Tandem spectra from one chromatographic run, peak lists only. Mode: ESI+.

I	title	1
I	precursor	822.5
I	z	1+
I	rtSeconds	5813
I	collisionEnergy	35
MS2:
767.6 100
550.5 61
776.3 59
660.2 56
457.2 53
689.3 47
492.8 45
763.3 43
549.1 42
600.9 39
572.7 38
585.0 36
806.4 36
642.4 35
804.8 34
627.8 32
473.8 31
477.2 29
496.3 28
569.6 27
323.3 26
773.3 23

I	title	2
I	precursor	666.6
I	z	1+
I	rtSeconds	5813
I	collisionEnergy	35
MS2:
618.1 100
611.0 90
649.0 88
609.5 54
389.4 50
649.8 47
631.7 45
445.3 43
429.2 43
417.3 41
414.7 41
505.6 40
367.3 38
345.3 34
341.1 33
415.4 32
600.2 31
371.1 30
651.3 29
639.5 29
604.6 28
572.6 25

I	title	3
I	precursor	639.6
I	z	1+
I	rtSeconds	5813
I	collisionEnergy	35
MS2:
621.3 100
389.4 83
407.0 39
387.2 29
611.6 27
622.1 22
369.2 20
331.2 17
333.4 14
371.2 13
249.3 13
597.8 13
425.6 12
359.2 11
388.8 10
607.3 9
379.1 8
349.2 8
218.9 8
409.3 7
306.8 7
459.5 6

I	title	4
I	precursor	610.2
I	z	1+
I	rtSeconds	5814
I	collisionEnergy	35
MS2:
356.1 100
355.1 78
267.0 24
268.0 11
281.0 7
577.9 7
282.1 6
415.9 6
561.3 4
593.3 4
592.3 4
371.3 4
372.2 3
490.1 3
555.2 3
475.3 3
523.1 2
308.9 2
284.8 2

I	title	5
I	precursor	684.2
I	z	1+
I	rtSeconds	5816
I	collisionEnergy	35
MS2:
429.0 100
341.0 52
355.1 17
325.1 8
267.0 6
358.7 4
281.1 4
665.5 3
625.2 3
238.9 2
249.0 2

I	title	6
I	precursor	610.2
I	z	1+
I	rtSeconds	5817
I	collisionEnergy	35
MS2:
357.1 100
355.0 60
356.1 39
269.0 20
266.9 11
593.4 9
371.0 9
305.3 8
491.2 8
268.0 7
280.9 7
594.3 6
282.4 6
283.1 5
221.1 5
417.2 5
545.2 4
222.9 4
537.9 4
579.0 3
284.9 3
373.1 2

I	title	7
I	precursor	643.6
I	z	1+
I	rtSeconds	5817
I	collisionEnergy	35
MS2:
459.3 100
627.2 43
626.4 40
336.3 34
613.2 25
602.9 24
599.4 16
308.6 16
335.3 15
309.5 13
337.4 12
608.1 11
379.0 11
576.9 10
327.3 10
489.6 9
595.1 9
570.1 8
533.2 8
419.5 7
490.5 6
255.4 6

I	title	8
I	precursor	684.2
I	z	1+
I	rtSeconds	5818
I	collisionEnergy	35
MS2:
430.9 100
430.0 56
429.0 49
343.1 40
341.0 33
342.0 32
357.1 19
355.0 9
667.6 8
360.7 7
269.1 6
489.8 6
356.0 5
325.1 5
206.9 4
251.0 3
446.9 3
291.1 3
421.1 3
325.9 3
463.1 3
268.0 2

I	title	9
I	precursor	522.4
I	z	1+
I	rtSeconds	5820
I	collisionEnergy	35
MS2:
504.5 100
183.9 29

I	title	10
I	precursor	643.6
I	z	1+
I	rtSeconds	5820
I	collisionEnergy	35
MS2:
335.4 100
625.4 55
336.4 44
337.6 9
595.5 8
529.4 6
607.4 5
594.7 5
379.2 5
612.4 5
361.5 5
527.6 5
549.4 5
376.0 4
493.5 4
497.1 4
485.3 4
539.3 4
189.2 4
469.5 4
308.4 3
395.3 3

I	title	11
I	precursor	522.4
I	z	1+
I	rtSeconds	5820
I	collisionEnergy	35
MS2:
505.6 100
184.0 32
504.9 24
185.0 8
270.4 6
298.6 4
419.1 3
405.1 3
379.3 2
463.3 2
384.7 2
486.4 2

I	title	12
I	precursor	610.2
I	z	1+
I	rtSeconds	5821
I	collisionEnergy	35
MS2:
357.0 100
355.0 51
356.1 42
266.9 25
269.1 15
268.0 8
594.5 7
305.2 7
578.9 6
222.8 5
283.2 5
593.4 5
281.0 5
282.6 4
566.4 3
545.4 3
286.9 3
373.1 3
556.3 3
222.0 3
252.9 2
490.8 2

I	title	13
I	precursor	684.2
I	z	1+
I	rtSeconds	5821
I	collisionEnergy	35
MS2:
431.0 100
429.0 49
430.0 43
342.0 40
343.0 40
341.0 31
355.1 15
357.2 11
356.4 9
667.6 6
281.0 6
490.9 6
359.1 6
327.0 5
250.8 5
360.9 4
446.3 3
465.6 3
647.7 3
652.8 3
269.0 3
384.4 3

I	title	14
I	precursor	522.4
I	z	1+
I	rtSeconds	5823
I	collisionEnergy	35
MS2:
504.5 100
184.0 34
503.9 5
271.4 2

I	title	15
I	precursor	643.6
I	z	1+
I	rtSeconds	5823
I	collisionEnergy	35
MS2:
335.4 100
336.4 51
625.3 26
607.5 8
643.6 6
361.4 6
624.3 6
579.7 5
626.1 5
561.2 5
309.4 5
333.4 4
446.0 4
308.4 4
574.5 3
455.4 3
282.4 3
508.5 3
337.5 3
483.4 3
401.1 3
611.4 3

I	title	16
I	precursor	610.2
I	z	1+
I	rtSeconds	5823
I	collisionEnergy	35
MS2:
357.1 100
355.0 57
356.1 36
267.0 15
269.1 11
283.1 10
305.4 10
594.6 9
267.9 8
371.7 6
578.8 5
282.1 5
281.0 4
285.1 4
562.7 4
372.8 4
222.1 3
554.2 3
593.4 3
422.3 3
415.1 3
221.0 3

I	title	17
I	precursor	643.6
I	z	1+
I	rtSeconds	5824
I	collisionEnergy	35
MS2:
459.3 100
335.4 70
336.6 35
337.5 32
626.3 29
627.0 20
627.6 18
608.3 14
577.3 12
371.5 11
557.7 10
609.3 9
265.3 9
593.3 8
309.6 8
581.3 8
617.1 7
584.3 7
347.1 7
560.2 7
439.4 7
511.1 6

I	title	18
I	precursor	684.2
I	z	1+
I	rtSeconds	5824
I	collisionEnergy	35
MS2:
431.1 100
430.1 53
429.0 44
343.1 36
341.0 25
342.0 24
355.0 13
357.1 10
250.9 9
356.1 8
600.4 7
359.9 7
267.1 7
667.5 6
324.9 6
223.0 6
668.3 5
327.0 4
326.0 3
279.2 3
265.2 3
283.1 3

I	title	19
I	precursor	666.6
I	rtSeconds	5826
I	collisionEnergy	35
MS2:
635.3 100
648.1 77
634.2 75
473.1 66
553.4 65
610.3 65
617.6 54
462.3 47
630.3 42
554.5 40
345.1 39
389.9 36
193.1 35
336.3 33
649.1 33
309.4 32
397.3 31
357.1 28
628.4 26
317.0 25
414.0 25
404.2 24

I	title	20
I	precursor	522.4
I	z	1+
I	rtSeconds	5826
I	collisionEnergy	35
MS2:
504.4 100
184.1 35

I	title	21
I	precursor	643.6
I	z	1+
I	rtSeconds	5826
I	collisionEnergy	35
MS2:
335.5 100
336.5 21
625.6 18
308.3 12
292.2 8
608.0 8
594.8 6
337.6 6
615.3 6
417.4 5
537.3 5
393.5 5
495.4 5
255.1 4
223.3 4
424.3 4
627.4 4
561.4 3
311.2 3
569.4 3
281.2 3
307.3 3

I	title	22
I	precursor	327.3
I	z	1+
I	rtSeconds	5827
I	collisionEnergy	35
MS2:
310.2 100
282.2 8
250.2 7
228.1 5
214.1 4
292.2 4
155.9 3
128.8 3
143.0 2
95.0 2
227.1 2

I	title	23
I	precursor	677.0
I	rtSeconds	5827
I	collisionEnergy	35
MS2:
658.4 100
573.4 52
618.0 51
591.0 45
324.7 43
255.0 43
339.3 39
676.7 38
356.4 32
640.5 32
495.4 31
471.2 29
641.2 29
544.3 26
323.5 25
645.2 22
476.5 21
362.3 21
267.0 20
490.2 20
288.1 19
462.5 19

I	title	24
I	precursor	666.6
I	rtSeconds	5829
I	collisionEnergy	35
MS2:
649.4 100
623.4 86
630.1 75
355.1 75
617.2 70
610.4 60
615.3 58
621.0 57
635.7 57
466.5 50
534.3 50
603.7 47
616.3 46
413.3 44
481.5 43
399.6 42
609.1 42
599.3 41
592.2 39
595.6 38
624.1 37
495.4 34

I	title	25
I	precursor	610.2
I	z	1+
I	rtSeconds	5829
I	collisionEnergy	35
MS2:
355.1 100
267.0 21
281.0 9
370.9 6
221.0 5
488.9 3
284.9 3
415.0 3
251.0 2

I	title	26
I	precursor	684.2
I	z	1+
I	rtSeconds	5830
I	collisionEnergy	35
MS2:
430.0 100
429.0 70
341.0 48
342.0 38
355.0 26
356.0 11
359.5 8
667.3 7
325.0 7
281.0 4
358.5 3
250.9 3
666.3 3
649.3 3
268.0 3
625.5 2
326.1 2
266.9 2

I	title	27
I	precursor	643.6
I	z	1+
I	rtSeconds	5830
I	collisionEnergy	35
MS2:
459.1 100
337.5 31
627.2 26
626.4 26
335.5 23
336.3 20
613.2 11
371.0 10
267.3 10
487.4 7
437.3 7
309.3 7
577.3 6
363.1 6
408.2 6
580.8 6
279.4 5
264.9 5
331.2 5
575.0 5
558.3 4
539.4 4

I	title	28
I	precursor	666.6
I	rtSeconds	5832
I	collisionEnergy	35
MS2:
648.2 100
649.6 64
635.7 58
621.2 55
622.1 53
631.2 39
595.8 36
609.6 35
389.2 34
486.3 26
309.6 24
613.1 24
589.2 23
617.6 22
319.4 21
221.2 20
610.5 20
458.4 19
294.5 18
536.4 18
502.5 17
581.7 17

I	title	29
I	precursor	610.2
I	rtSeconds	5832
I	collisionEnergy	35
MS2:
355.1 100
266.9 21
281.0 12
221.1 6
370.9 4
577.0 2
592.5 2

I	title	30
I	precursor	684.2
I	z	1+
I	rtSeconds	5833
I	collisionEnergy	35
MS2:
430.0 100
429.0 90
340.9 66
342.1 48
355.1 18
356.1 15
666.5 13
325.1 10
358.5 8
667.4 7
488.9 7
268.1 6
635.0 5
294.9 5
281.0 5
490.0 4
446.0 4
267.0 4
359.6 4
642.8 4
325.9 3
207.1 3

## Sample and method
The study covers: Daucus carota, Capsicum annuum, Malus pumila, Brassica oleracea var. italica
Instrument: LTQ-FT (Thermo Fisher Scientific)
Run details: isolate: KDRI2022_SE62_KP014; tissue: fruit; organism: Cucurbita maxima
Data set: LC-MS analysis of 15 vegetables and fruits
